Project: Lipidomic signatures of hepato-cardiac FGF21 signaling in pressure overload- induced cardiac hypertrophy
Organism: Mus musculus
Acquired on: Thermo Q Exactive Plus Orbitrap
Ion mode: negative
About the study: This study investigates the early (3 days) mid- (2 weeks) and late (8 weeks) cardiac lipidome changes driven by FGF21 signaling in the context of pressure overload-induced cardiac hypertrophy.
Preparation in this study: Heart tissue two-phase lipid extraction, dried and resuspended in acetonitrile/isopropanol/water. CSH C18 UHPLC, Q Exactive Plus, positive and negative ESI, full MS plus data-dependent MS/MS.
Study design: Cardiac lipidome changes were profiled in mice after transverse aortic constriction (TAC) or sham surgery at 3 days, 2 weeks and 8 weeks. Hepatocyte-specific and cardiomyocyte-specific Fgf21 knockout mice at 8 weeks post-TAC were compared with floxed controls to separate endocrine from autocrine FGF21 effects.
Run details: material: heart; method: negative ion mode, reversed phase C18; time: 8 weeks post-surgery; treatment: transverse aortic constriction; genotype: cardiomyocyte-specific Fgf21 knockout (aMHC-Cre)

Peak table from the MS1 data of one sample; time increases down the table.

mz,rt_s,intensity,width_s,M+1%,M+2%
230.9312,558,6.8e4,18,-,-
240.9112,558,6.1e4,13,-,-
245.8946,559,3.7e5,9,-,-
243.9057,559,1.5e5,13,-,-
217.8776,559,1.5e5,9,-,-
183.9162,559,1.4e5,12,-,-
869.6120,559,1.3e5,9,-,-
227.9066,559,1.0e5,12,-,-
200.8504,559,9.4e4,13,-,-
172.8886,559,7.0e4,19,-,-
321.0178,559,6.3e4,23,-,-
215.8453,559,6.2e4,16,-,-
158.8919,560,3.0e5,26,-,-
359.8461,560,7.8e4,13,-,-
228.9053,560,6.7e4,16,-,-
203.9402,561,2.1e5,20,-,-
868.6084,561,2.0e5,11,-,-
834.6028,561,8.9e4,13,53,-
218.1293,561,7.1e4,14,-,-
726.5455,561,6.0e4,11,-,-
315.0076,561,5.8e4,31,-,-
342.8556,562,8.7e4,14,-,-
175.8877,562,8.5e4,24,-,-
226.9087,562,7.3e4,10,-,-
1142.8472,563,1.5e5,44,-,-
319.0024,563,6.5e4,55,-,-
245.0041,563,6.1e4,33,-,-
712.5295,563,2.1e5,10,44,-
844.5954,564,1.1e5,43,31,-
176.8581,564,7.8e4,9,-,-
161.8882,564,6.7e4,24,-,-
235.9305,565,6.2e4,17,-,-
283.0013,565,8.5e4,21,-,-
810.5276,565,8.2e4,8,-,-
615.0464,565,6.6e4,15,-,-
369.0360,565,6.6e4,25,-,-
891.4689,567,3.1e5,14,45,16
1141.8443,567,1.7e5,45,-,-
1045.8604,567,8.4e4,17,-,-
212.9971,567,8.3e4,10,-,-
